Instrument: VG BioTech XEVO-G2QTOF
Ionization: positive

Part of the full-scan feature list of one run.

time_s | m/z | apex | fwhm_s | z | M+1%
267 | 411.159 | 3.2e2 | 5 | - | -
267 | 853.294 | 3.0e2 | 4 | - | -
267 | 620.256 | 2.7e2 | 7 | - | -
267 | 109.100 | 2.5e2 | 24 | - | -
268 | 265.181 | 5.5e2 | 4 | - | -
268 | 836.287 | 3.6e2 | 7 | - | -
268 | 622.260 | 1.8e2 | 8 | - | -
268 | 501.221 | 1.5e2 | 11 | - | -
268 | 609.182 | 1.3e2 | 8 | - | -
268 | 111.020 | 4.6e2 | 7 | - | -
268 | 677.252 | 2.8e2 | 11 | - | -
268 | 575.356 | 2.1e2 | 8 | - | -
268 | 592.230 | 1.3e2 | 9 | - | -
269 | 186.955 | 1.2e2 | 13 | - | -
272 | 393.191 | 5.2e2 | 10 | - | -
272 | 527.185 | 5.1e2 | 10 | - | -
272 | 632.205 | 4.6e2 | 6 | - | -
272 | 509.170 | 4.1e2 | 7 | - | -
272 | 147.114 | 2.8e2 | 17 | - | -
272 | 135.115 | 1.6e2 | 10 | - | -
272 | 693.223 | 1.3e2 | 5 | - | -
272 | 869.338 | 1.3e2 | 16 | - | -
273 | 576.276 | 5.3e2 | 12 | - | -
273 | 673.218 | 4.3e2 | 5 | - | -
273 | 207.137 | 3.5e2 | 14 | - | -
273 | 481.184 | 1.7e2 | 11 | - | -
274 | 630.280 | 2.2e2 | 6 | - | -
274 | 778.244 | 2.1e2 | 10 | - | -
275 | 925.244 | 2.8e2 | 5 | - | -
275 | 812.298 | 2.4e2 | 13 | - | -
275 | 813.271 | 2.3e2 | 6 | - | -
275 | 637.260 | 1.7e2 | 9 | - | -
276 | 265.176 | 3.3e2 | 9 | - | -
276 | 233.153 | 2.6e2 | 12 | - | -
276 | 339.253 | 2.1e2 | 11 | - | -
276 | 253.179 | 1.4e2 | 29 | - | -
276 | 237.187 | 1.3e2 | 5 | - | -
277 | 646.268 | 4.1e2 | 12 | 1 | 50
277 | 235.171 | 2.9e2 | 22 | - | -
277 | 710.246 | 1.3e2 | 12 | - | -
277 | 467.232 | 1.1e2 | 6 | - | -
279 | 158.961 | 4.2e2 | 26 | - | -
279 | 665.395 | 4.2e2 | 10 | - | -
279 | 177.055 | 3.3e2 | 11 | - | -
279 | 608.283 | 2.8e2 | 8 | - | -
279 | 643.239 | 2.5e2 | 16 | - | -
279 | 201.164 | 2.1e2 | 23 | - | -
279 | 181.120 | 1.7e2 | 8 | - | -
279 | 589.255 | 1.6e2 | 5 | - | -
279 | 127.038 | 1.6e2 | 14 | - | -
279 | 771.411 | 1.5e2 | 8 | - | -
279 | 853.327 | 1.3e2 | 6 | - | -
279 | 666.197 | 1.1e2 | 11 | - | -
280 | 777.241 | 3.7e2 | 10 | - | -
280 | 648.278 | 3.5e2 | 5 | - | -
280 | 130.969 | 2.4e2 | 5 | - | -
280 | 110.018 | 2.3e2 | 10 | - | -
280 | 467.241 | 1.7e2 | 9 | - | -
280 | 145.049 | 1.5e2 | 6 | - | -
281 | 590.252 | 2.5e2 | 4 | - | -
281 | 607.262 | 1.8e2 | 12 | - | -
282 | 628.262 | 2.5e2 | 11 | - | -
282 | 661.259 | 2.4e2 | 11 | - | -
282 | 314.136 | 2.0e2 | 12 | - | -
283 | 175.148 | 3.5e2 | 11 | - | -
283 | 369.112 | 2.6e2 | 13 | - | -
283 | 219.173 | 2.6e2 | 12 | - | -
283 | 692.249 | 2.2e2 | 7 | - | -
283 | 650.296 | 2.2e2 | 9 | - | -
283 | 491.174 | 1.5e2 | 11 | - | -
283 | 125.094 | 1.4e2 | 15 | - | -
284 | 247.170 | 3.4e2 | 18 | - | -
284 | 217.159 | 2.5e2 | 21 | - | -
284 | 628.248 | 2.0e2 | 11 | - | -
286 | 706.247 | 4.1e2 | 17 | - | -
286 | 806.334 | 2.4e2 | 11 | - | -
286 | 241.201 | 2.4e2 | 7 | - | -
286 | 195.138 | 1.4e2 | 9 | - | -
289 | 433.111 | 5.6e2 | 10 | - | -
289 | 761.242 | 5.2e2 | 5 | - | -
289 | 805.315 | 5.1e2 | 10 | 1 | 46
289 | 762.259 | 5.1e2 | 8 | - | -
289 | 835.305 | 3.8e2 | 8 | - | -
289 | 1105.435 | 3.5e2 | 11 | - | -
289 | 779.265 | 1.6e2 | 9 | - | -
289 | 553.244 | 1.1e2 | 13 | - | -
290 | 693.240 | 5.0e2 | 11 | - | -
290 | 643.251 | 4.6e2 | 8 | - | -
290 | 576.258 | 2.0e2 | 14 | - | -
291 | 834.260 | 5.2e2 | 8 | - | -
291 | 620.214 | 1.9e2 | 8 | - | -
291 | 817.318 | 1.7e2 | 9 | - | -
292 | 528.194 | 1.9e2 | 7 | - | -
292 | 164.039 | 1.2e2 | 9 | - | -
295 | 377.289 | 4.7e2 | 7 | - | -
295 | 511.201 | 3.5e2 | 10 | - | -
296 | 643.242 | 3.3e2 | 5 | - | -
296 | 149.134 | 3.2e2 | 5 | - | -
296 | 153.130 | 1.7e2 | 7 | - | -
296 | 644.261 | 1.5e2 | 13 | - | -
296 | 215.177 | 1.3e2 | 13 | - | -
297 | 325.114 | 4.5e2 | 4 | - | -
297 | 163.038 | 4.2e2 | 13 | - | -
297 | 139.110 | 2.6e2 | 9 | - | -
297 | 173.130 | 2.5e2 | 12 | - | -
297 | 233.192 | 2.4e2 | 9 | - | -
297 | 207.141 | 2.1e2 | 11 | - | -
297 | 145.051 | 1.5e2 | 6 | - | -
297 | 163.112 | 1.5e2 | 14 | - | -
297 | 235.168 | 1.4e2 | 8 | - | -
298 | 127.038 | 1.7e2 | 13 | - | -
298 | 109.101 | 1.5e2 | 30 | - | -
299 | 678.263 | 5.6e2 | 8 | - | -
299 | 817.332 | 1.7e2 | 5 | - | -
299 | 661.276 | 1.5e2 | 9 | - | -
299 | 485.258 | 1.4e2 | 6 | - | -
300 | 612.270 | 2.8e2 | 4 | - | -
300 | 345.301 | 2.5e2 | 5 | - | -
300 | 112.020 | 2.2e2 | 6 | - | -
300 | 589.315 | 1.9e2 | 9 | - | -
300 | 181.122 | 1.8e2 | 6 | - | -
300 | 525.372 | 1.6e2 | 4 | - | -
300 | 680.237 | 1.1e2 | 6 | - | -
300 | 663.287 | 1.3e2 | 7 | - | -
300 | 119.086 | 1.2e2 | 6 | - | -
301 | 646.279 | 3.1e2 | 6 | - | -
301 | 110.021 | 2.7e2 | 18 | - | -
301 | 233.189 | 2.4e2 | 6 | - | -
301 | 135.118 | 1.7e2 | 9 | - | -
303 | 219.175 | 5.4e2 | 7 | - | -
303 | 175.147 | 4.3e2 | 7 | - | -
303 | 466.677 | 4.2e2 | 5 | - | -
303 | 321.239 | 3.6e2 | 12 | - | -
303 | 357.265 | 3.1e2 | 7 | - | -
303 | 301.214 | 2.4e2 | 5 | - | -
303 | 355.105 | 1.8e2 | 13 | - | -
303 | 547.217 | 1.5e2 | 10 | - | -
303 | 344.152 | 5.6e2 | 5 | - | -
303 | 201.164 | 4.3e2 | 15 | - | -
303 | 589.157 | 2.9e2 | 15 | - | -
303 | 193.160 | 2.0e2 | 11 | - | -
303 | 539.354 | 1.8e2 | 7 | - | -
303 | 720.256 | 1.2e2 | 10 | - | -
304 | 707.228 | 4.4e2 | 6 | - | -
304 | 441.298 | 1.6e2 | 8 | - | -
304 | 275.208 | 1.4e2 | 7 | - | -
304 | 319.231 | 1.3e2 | 5 | - | -
306 | 439.248 | 4.0e2 | 6 | - | -
307 | 251.138 | 2.0e2 | 11 | - | -
308 | 595.174 | 1.3e2 | 13 | - | -
310 | 590.149 | 3.6e2 | 10 | - | -
310 | 609.354 | 2.0e2 | 15 | - | -
310 | 207.137 | 1.9e2 | 9 | - | -
311 | 818.286 | 2.9e2 | 14 | - | -
311 | 649.243 | 2.3e2 | 9 | - | -
311 | 177.163 | 1.6e2 | 5 | - | -
313 | 221.189 | 1.6e2 | 11 | - | -
314 | 321.242 | 5.2e2 | 11 | - | -
314 | 305.248 | 3.3e2 | 11 | - | -
314 | 881.290 | 2.8e2 | 8 | - | -
314 | 341.263 | 2.8e2 | 11 | - | -
314 | 551.279 | 2.2e2 | 15 | - | -
314 | 253.181 | 1.9e2 | 8 | - | -
314 | 181.126 | 1.4e2 | 9 | - | -
316 | 225.150 | 2.8e2 | 10 | - | -
318 | 1140.371 | 3.3e2 | 6 | - | -
318 | 475.180 | 3.0e2 | 6 | - | -
318 | 535.266 | 2.4e2 | 9 | - | -
318 | 1219.324 | 1.7e2 | 8 | - | -
318 | 259.207 | 1.3e2 | 11 | - | -
320 | 467.244 | 3.9e2 | 14 | - | -
320 | 191.144 | 3.2e2 | 8 | - | -
320 | 357.267 | 2.0e2 | 8 | - | -
320 | 662.252 | 2.0e2 | 10 | - | -
320 | 145.099 | 1.2e2 | 11 | - | -
321 | 201.167 | 2.8e2 | 9 | - | -
321 | 165.093 | 2.2e2 | 5 | - | -
321 | 632.266 | 2.2e2 | 7 | - | -
321 | 177.054 | 2.0e2 | 4 | - | -
321 | 301.224 | 2.0e2 | 13 | - | -
321 | 135.118 | 2.0e2 | 12 | - | -
321 | 123.116 | 1.7e2 | 18 | - | -
321 | 693.236 | 1.7e2 | 14 | - | -
321 | 569.294 | 1.3e2 | 11 | - | -
321 | 359.281 | 1.2e2 | 13 | - | -
321 | 391.287 | 1.1e2 | 14 | - | -
322 | 207.140 | 1.7e2 | 16 | - | -
323 | 325.112 | 1.6e2 | 12 | - | -
324 | 369.116 | 2.2e2 | 6 | - | -
324 | 227.167 | 1.8e2 | 6 | - | -
324 | 515.236 | 1.8e2 | 12 | - | -
324 | 595.194 | 1.1e2 | 13 | - | -
324 | 185.154 | 1.1e2 | 6 | - | -
326 | 211.168 | 1.5e2 | 9 | - | -
327 | 317.201 | 2.1e2 | 18 | - | -
327 | 467.268 | 1.7e2 | 15 | - | -
327 | 569.234 | 1.6e2 | 9 | - | -
327 | 431.312 | 1.4e2 | 19 | - | -
328 | 137.132 | 4.5e2 | 8 | - | -
328 | 314.143 | 2.2e2 | 9 | - | -
328 | 235.167 | 2.0e2 | 15 | - | -
328 | 303.228 | 1.6e2 | 8 | - | -
328 | 121.100 | 1.2e2 | 10 | - | -
330 | 1071.380 | 3.7e2 | 7 | - | -
330 | 191.141 | 3.7e2 | 12 | - | -
330 | 275.199 | 3.1e2 | 9 | - | -
330 | 481.183 | 2.9e2 | 9 | - | -
330 | 481.222 | 2.7e2 | 6 | - | -
330 | 201.161 | 2.7e2 | 15 | - | -
330 | 1133.328 | 2.6e2 | 8 | - | -
330 | 293.208 | 1.5e2 | 14 | - | -
330 | 287.238 | 1.5e2 | 8 | - | -
330 | 555.315 | 1.2e2 | 9 | - | -
331 | 586.224 | 4.3e2 | 8 | - | -
331 | 761.132 | 2.7e2 | 6 | - | -
331 | 215.183 | 2.2e2 | 7 | - | -
334 | 639.201 | 3.0e2 | 8 | - | -
334 | 429.300 | 1.6e2 | 12 | - | -
335 | 259.205 | 4.7e2 | 8 | - | -
335 | 763.132 | 3.2e2 | 5 | - | -
335 | 267.199 | 2.0e2 | 13 | - | -
335 | 231.178 | 1.5e2 | 9 | - | -
335 | 175.144 | 1.4e2 | 11 | - | -
335 | 591.138 | 1.2e2 | 11 | - | -
335 | 1295.501 | 2.7e2 | 3 | - | -
335 | 632.285 | 2.5e2 | 6 | - | -
335 | 706.216 | 2.3e2 | 5 | - | -
335 | 269.227 | 1.7e2 | 5 | - | -
335 | 133.101 | 1.6e2 | 22 | - | -
336 | 139.112 | 1.8e2 | 3 | - | -
336 | 579.205 | 1.8e2 | 5 | - | -
336 | 130.964 | 1.6e2 | 5 | - | -
336 | 169.979 | 1.5e2 | 9 | - | -
336 | 627.271 | 1.3e2 | 10 | - | -
336 | 219.175 | 1.2e2 | 10 | - | -
337 | 112.017 | 2.8e2 | 10 | - | -
337 | 870.363 | 2.1e2 | 2 | - | -
337 | 661.403 | 1.9e2 | 13 | - | -
337 | 164.040 | 1.4e2 | 7 | - | -
338 | 644.268 | 3.1e2 | 4 | - | -
338 | 439.267 | 3.1e2 | 4 | - | -
338 | 601.324 | 2.1e2 | 6 | - | -
338 | 128.951 | 2.0e2 | 6 | - | -
338 | 231.048 | 1.6e2 | 8 | - | -
338 | 369.112 | 1.5e2 | 3 | - | -
338 | 602.276 | 2.3e2 | 5 | - | -
338 | 466.192 | 2.1e2 | 7 | - | -
338 | 648.216 | 1.6e2 | 6 | - | -
338 | 239.159 | 1.5e2 | 4 | - | -
339 | 181.122 | 3.4e2 | 5 | - | -
339 | 207.137 | 2.8e2 | 7 | - | -
339 | 678.251 | 2.3e2 | 3 | - | -
339 | 567.212 | 1.3e2 | 7 | - | -
339 | 691.255 | 3.3e2 | 6 | - | -
339 | 869.360 | 2.9e2 | 7 | - | -
339 | 493.194 | 1.6e2 | 7 | - | -
339 | 139.108 | 1.3e2 | 11 | - | -
339 | 365.572 | 1.1e2 | 4 | - | -
339 | 620.271 | 1.8e2 | 4 | - | -
341 | 499.186 | 2.7e2 | 6 | - | -
341 | 1290.163 | 2.2e2 | 4 | 3 | 124
341 | 648.230 | 1.2e2 | 5 | - | -
342 | 111.020 | 4.7e2 | 10 | - | -
342 | 455.275 | 3.7e2 | 3 | - | -
342 | 621.165 | 3.4e2 | 6 | - | -
342 | 209.153 | 1.8e2 | 15 | - | -
342 | 369.125 | 1.3e2 | 7 | - | -
343 | 557.203 | 3.9e2 | 3 | - | -
343 | 492.175 | 3.9e2 | 3 | - | -
343 | 705.266 | 3.2e2 | 7 | - | -
343 | 620.291 | 2.7e2 | 7 | - | -
343 | 647.249 | 2.6e2 | 5 | - | -
343 | 110.019 | 2.3e2 | 7 | - | -
343 | 639.173 | 2.2e2 | 8 | - | -
343 | 674.278 | 1.8e2 | 3 | - | -
343 | 673.274 | 1.8e2 | 7 | - | -
343 | 175.148 | 1.7e2 | 17 | - | -
343 | 293.282 | 1.3e2 | 7 | - | -
343 | 553.248 | 1.1e2 | 7 | - | -
343 | 158.961 | 3.5e2 | 11 | - | -
343 | 544.217 | 3.2e2 | 6 | - | -
343 | 655.275 | 2.6e2 | 7 | 1 | 59
343 | 301.155 | 1.8e2 | 3 | - | -
343 | 183.138 | 1.7e2 | 5 | - | -
343 | 139.112 | 1.4e2 | 16 | - | -
343 | 662.257 | 1.1e2 | 5 | - | -
344 | 163.035 | 2.7e2 | 7 | - | -
344 | 449.099 | 2.1e2 | 6 | - | -
344 | 613.391 | 1.8e2 | 7 | - | -
344 | 231.053 | 1.4e2 | 6 | - | -
346 | 323.257 | 3.1e2 | 9 | - | -
346 | 661.398 | 2.4e2 | 9 | - | -
346 | 467.241 | 2.3e2 | 11 | - | -
346 | 447.309 | 1.7e2 | 6 | - | -
346 | 644.384 | 1.6e2 | 3 | - | -
346 | 552.281 | 1.4e2 | 13 | - | -
347 | 639.192 | 2.7e2 | 10 | - | -
347 | 219.174 | 1.9e2 | 15 | - | -
347 | 191.144 | 1.7e2 | 11 | - | -
349 | 1218.309 | 5.5e2 | 7 | - | -
349 | 493.183 | 3.5e2 | 8 | - | -
349 | 275.204 | 2.2e2 | 7 | - | -
349 | 314.139 | 2.0e2 | 13 | - | -
349 | 465.185 | 1.9e2 | 16 | - | -
349 | 209.157 | 1.3e2 | 13 | - | -
351 | 648.282 | 3.5e2 | 9 | - | -
351 | 649.387 | 3.1e2 | 9 | - | -
351 | 305.248 | 1.8e2 | 13 | - | -
351 | 225.146 | 1.3e2 | 10 | - | -
351 | 149.930 | 1.3e2 | 11 | - | -
351 | 793.103 | 1.1e2 | 12 | - | -
352 | 459.162 | 5.6e2 | 13 | 1 | 30
352 | 493.196 | 2.1e2 | 7 | - | -
352 | 201.164 | 1.3e2 | 13 | - | -
353 | 539.213 | 5.3e2 | 7 | - | -
353 | 747.135 | 3.3e2 | 14 | - | -
353 | 643.373 | 2.3e2 | 8 | - | -
353 | 591.155 | 2.1e2 | 13 | - | -
355 | 692.242 | 5.0e2 | 11 | - | -
355 | 661.257 | 2.3e2 | 10 | - | -
355 | 133.101 | 1.7e2 | 16 | - | -
355 | 344.145 | 1.2e2 | 9 | - | -
357 | 565.201 | 2.8e2 | 11 | - | -
357 | 153.128 | 2.0e2 | 17 | - | -
357 | 643.392 | 1.9e2 | 12 | - | -
357 | 699.225 | 1.7e2 | 5 | - | -
357 | 277.211 | 1.7e2 | 9 | - | -
357 | 644.264 | 1.1e2 | 9 | - | -
358 | 691.237 | 5.1e2 | 9 | - | -
358 | 564.210 | 2.5e2 | 12 | - | -
359 | 564.189 | 3.3e2 | 7 | - | -
359 | 449.096 | 2.4e2 | 3 | - | -
359 | 663.255 | 5.2e2 | 4 | 1 | 42
360 | 155.107 | 1.1e2 | 11 | - | -
360 | 224.164 | 1.1e2 | 5 | - | -
361 | 541.254 | 2.1e2 | 3 | - | -
361 | 614.278 | 1.9e2 | 6 | - | -
361 | 293.210 | 1.8e2 | 13 | - | -
361 | 670.271 | 2.2e2 | 5 | - | -
361 | 700.234 | 1.9e2 | 2 | - | -
361 | 130.967 | 1.4e2 | 3 | - | -
361 | 188.956 | 1.2e2 | 8 | - | -
361 | 295.228 | 1.1e2 | 7 | - | -
362 | 287.240 | 1.3e2 | 4 | - | -
362 | 379.335 | 4.2e2 | 5 | - | -
362 | 545.211 | 2.3e2 | 2 | - | -
362 | 449.115 | 2.1e2 | 10 | - | -
362 | 646.413 | 1.8e2 | 4 | - | -
362 | 545.235 | 1.5e2 | 4 | - | -
362 | 611.155 | 1.3e2 | 4 | - | -
362 | 929.503 | 1.3e2 | 4 | - | -
362 | 186.954 | 1.3e2 | 4 | - | -
362 | 946.513 | 1.2e2 | 4 | - | -
362 | 158.961 | 5.1e2 | 11 | - | -
362 | 449.104 | 2.5e2 | 5 | - | -
362 | 616.301 | 2.0e2 | 5 | - | -
362 | 293.218 | 1.8e2 | 4 | - | -
362 | 128.951 | 1.4e2 | 11 | - | -
362 | 153.133 | 1.1e2 | 4 | - | -
363 | 573.257 | 2.1e2 | 2 | - | -
363 | 127.038 | 1.6e2 | 3 | - | -
363 | 217.198 | 1.2e2 | 7 | - | -
363 | 211.131 | 1.6e2 | 4 | - | -
363 | 142.123 | 1.2e2 | 6 | - | -
363 | 323.260 | 1.1e2 | 5 | - | -
365 | 529.210 | 5.6e2 | 3 | - | -
365 | 163.037 | 3.5e2 | 7 | - | -
365 | 528.201 | 3.2e2 | 4 | - | -
365 | 169.978 | 2.0e2 | 10 | - | -
365 | 527.189 | 4.4e2 | 4 | - | -
365 | 984.301 | 2.8e2 | 5 | 1 | 41
365 | 147.931 | 1.4e2 | 9 | - | -
365 | 511.198 | 2.8e2 | 2 | - | -
365 | 498.234 | 1.6e2 | 3 | - | -
365 | 547.197 | 1.5e2 | 4 | - | -
365 | 355.103 | 1.4e2 | 8 | - | -
365 | 641.258 | 1.3e2 | 4 | - | -
366 | 525.238 | 2.7e2 | 4 | 1 | 53
366 | 110.018 | 2.4e2 | 6 | - | -
366 | 761.171 | 1.3e2 | 3 | - | -
366 | 171.142 | 1.5e2 | 4 | - | -
367 | 626.200 | 3.1e2 | 4 | - | -
367 | 209.155 | 2.3e2 | 2 | - | -
367 | 640.221 | 2.9e2 | 2 | 1 | 53
367 | 111.520 | 1.7e2 | 5 | - | -
367 | 540.202 | 1.4e2 | 4 | - | -
367 | 543.251 | 1.1e2 | 5 | - | -
367 | 525.225 | 3.0e2 | 5 | - | -
367 | 521.200 | 2.3e2 | 5 | - | -
367 | 629.273 | 1.5e2 | 2 | - | -
367 | 526.245 | 1.4e2 | 1 | - | -
368 | 646.268 | 2.6e2 | 4 | - | -
368 | 207.066 | 2.3e2 | 8 | - | -
368 | 650.293 | 1.9e2 | 3 | - | -
368 | 127.038 | 1.7e2 | 3 | - | -
368 | 496.235 | 1.2e2 | 4 | - | -
368 | 1001.509 | 1.1e2 | 2 | - | -
368 | 163.039 | 3.0e2 | 15 | - | -
368 | 558.224 | 1.2e2 | 3 | - | -
368 | 522.206 | 1.4e2 | 3 | - | -
